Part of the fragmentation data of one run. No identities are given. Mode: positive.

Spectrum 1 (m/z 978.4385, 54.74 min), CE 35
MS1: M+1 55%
315.2855 6
528.2588 6
566.1725 26
607.4902 11
752.9109 25
774.2804 100
796.5695 21
887.5109 20
960.2725 42

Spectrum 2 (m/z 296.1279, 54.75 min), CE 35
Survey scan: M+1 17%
212.0863 42
254.2306 4
255.0141 4
264.9967 4
268.1490 68
278.1393 100

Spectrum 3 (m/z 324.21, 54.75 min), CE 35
268.2189 100
306.2271 4

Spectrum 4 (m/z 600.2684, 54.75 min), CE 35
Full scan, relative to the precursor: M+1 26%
420.3977 30
436.2512 30
438.3316 100
454.3696 27
497.5070 5
582.4476 12
591.6577 7

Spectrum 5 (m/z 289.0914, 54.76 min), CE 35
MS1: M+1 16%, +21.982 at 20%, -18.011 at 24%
126.9010 84
144.9912 13
162.9708 27
169.0364 9
199.1516 9
199.9925 20
203.0382 8
211.0053 6
235.1790 21
241.0612 6
243.1819 6
253.1757 15
271.1523 100
280.2646 29

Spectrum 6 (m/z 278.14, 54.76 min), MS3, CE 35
157.9814 4
192.3206 4
222.4109 4
232.0823 3
235.2650 8
250.1964 32
260.1428 54
263.1193 100
264.2374 5

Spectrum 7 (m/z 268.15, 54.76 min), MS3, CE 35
157.9518 5
184.2779 7
185.9780 5
212.1357 100
250.2398 8

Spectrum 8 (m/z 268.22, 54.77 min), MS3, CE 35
212.1516 100
252.2639 6

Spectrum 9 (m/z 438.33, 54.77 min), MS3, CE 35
147.0184 12
157.5514 3
172.2629 8
204.0871 100
218.2302 4
275.1580 13
292.2827 72
318.3413 5
420.3214 15
421.4879 29

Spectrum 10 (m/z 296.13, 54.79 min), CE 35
212.1064 31
226.0285 4
250.1322 3
254.1859 7
255.1656 9
263.1941 5
268.1792 56
278.2427 100
279.1693 3

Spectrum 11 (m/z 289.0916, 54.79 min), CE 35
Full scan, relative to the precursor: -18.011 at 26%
126.9680 54
145.1460 10
163.0058 15
193.0428 10
199.0382 7
223.1329 6
234.9316 7
241.0067 6
243.0874 16
247.2503 6
253.0498 30
258.2467 7
271.1181 100
280.1715 24

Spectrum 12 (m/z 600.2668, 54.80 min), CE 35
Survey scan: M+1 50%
244.1335 6
420.3907 12
436.4321 42
438.3110 100
454.3408 18
578.4768 8
582.4073 4

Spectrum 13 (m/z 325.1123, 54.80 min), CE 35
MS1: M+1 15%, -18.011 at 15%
162.9971 11
215.0047 14
229.2734 6
259.9392 11
271.9152 58
289.9968 50
294.0452 10
298.3577 14
299.3398 10
308.2184 100

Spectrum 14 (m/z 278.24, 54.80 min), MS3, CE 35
149.1234 4
222.3867 6
250.3072 25
260.2864 55
263.1667 100

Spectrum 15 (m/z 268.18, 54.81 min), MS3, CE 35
157.9747 4
212.0510 100
250.0108 11

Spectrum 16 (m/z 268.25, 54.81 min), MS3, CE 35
212.1205 100
252.1339 4

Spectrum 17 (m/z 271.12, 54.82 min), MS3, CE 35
173.2256 8
175.0061 30
215.5343 15
217.3525 7
225.2790 17
243.2681 49
252.9386 100

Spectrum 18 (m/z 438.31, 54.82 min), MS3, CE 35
146.8817 11
204.2376 100
218.1807 8
292.2347 47
318.3548 26
420.3395 15
421.1751 40

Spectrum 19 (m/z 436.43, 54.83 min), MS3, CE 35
146.9576 27
203.2180 16
217.2770 59
217.8868 45
219.6115 37
233.1589 29
275.3261 100
321.7382 18

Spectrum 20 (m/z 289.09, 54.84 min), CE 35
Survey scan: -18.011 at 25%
109.0276 7
126.8984 50
131.0681 8
147.0946 15
181.0759 18
188.9977 6
195.1632 10
200.1374 20
211.1447 12
222.8450 10
230.9913 15
253.0733 43
257.9284 8
271.0175 100

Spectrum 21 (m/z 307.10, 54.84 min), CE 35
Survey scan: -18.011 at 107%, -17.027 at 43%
145.0134 28
181.1573 7
199.9867 4
207.1794 5
229.0186 5
241.0448 4
242.9387 5
253.1608 3
261.0529 23
263.1418 7
271.0212 17
289.1676 100
290.2071 6
298.1815 6

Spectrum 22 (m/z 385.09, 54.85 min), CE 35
259.1033 11
276.9910 30
279.0672 4
289.0260 5
294.9152 100
307.1464 7
324.9285 32
325.6547 5
337.1633 6
349.0094 38
366.6696 59
367.2785 56
368.1773 7
375.8342 5

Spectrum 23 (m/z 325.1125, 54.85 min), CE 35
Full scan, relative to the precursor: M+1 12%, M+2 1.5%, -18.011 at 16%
202.1641 19
212.0496 5
215.2231 8
233.0321 11
254.1400 29
268.2083 32
269.2070 41
270.2817 41
272.1263 12
284.9131 7
289.0383 8
290.0546 39
307.9919 100
308.7195 4

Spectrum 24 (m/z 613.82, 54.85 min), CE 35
325.0280 18
336.6678 47
356.9633 16
432.2462 21
446.3223 18
454.4645 17
467.2780 30
493.2847 21
582.5312 52
584.5992 59
586.3705 36
594.7313 23
595.3693 80
596.2728 100

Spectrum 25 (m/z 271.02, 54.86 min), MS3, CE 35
127.1854 10
133.0145 21
153.2282 13
175.1187 14
176.9789 12
204.7812 11
211.0978 17
221.3539 18
225.2020 28
234.9449 65
243.2682 14
252.8632 100

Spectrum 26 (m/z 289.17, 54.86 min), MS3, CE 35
111.0773 27
126.7970 29
173.4892 23
193.2846 19
201.0273 28
207.2376 24
215.9858 23
217.3985 17
225.1812 24
245.1694 66
253.2741 34
260.0601 15
270.9352 100
279.5606 40

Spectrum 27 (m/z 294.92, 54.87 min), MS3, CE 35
212.6584 23
213.9668 30
264.9369 26
276.9978 100

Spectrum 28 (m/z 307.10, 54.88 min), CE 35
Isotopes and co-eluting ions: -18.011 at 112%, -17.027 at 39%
145.0045 28
180.9811 5
206.9034 3
211.1212 4
229.2412 6
235.1044 8
243.1299 6
260.9415 5
271.0448 19
279.2401 5
289.0177 100
297.7827 15

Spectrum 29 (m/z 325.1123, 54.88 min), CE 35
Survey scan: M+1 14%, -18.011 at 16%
163.8120 18
189.9804 15
202.1287 24
233.2895 12
244.1992 17
244.9427 37
268.1119 34
270.1024 19
272.2904 25
289.1910 36
290.0514 100
299.0453 35
307.9937 58
309.3794 12

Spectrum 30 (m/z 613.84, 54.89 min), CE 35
335.4062 85
385.2732 15
385.9182 37
416.4146 54
441.4141 31
468.4129 53
523.4821 30
567.3224 59
578.4033 47
595.2885 100
596.2675 27

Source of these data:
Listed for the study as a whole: food metagenome, blank sample
Instrument: LTQ-FT (Thermo Fisher Scientific)
Sample: organism: food metagenome; food: Honey
Title: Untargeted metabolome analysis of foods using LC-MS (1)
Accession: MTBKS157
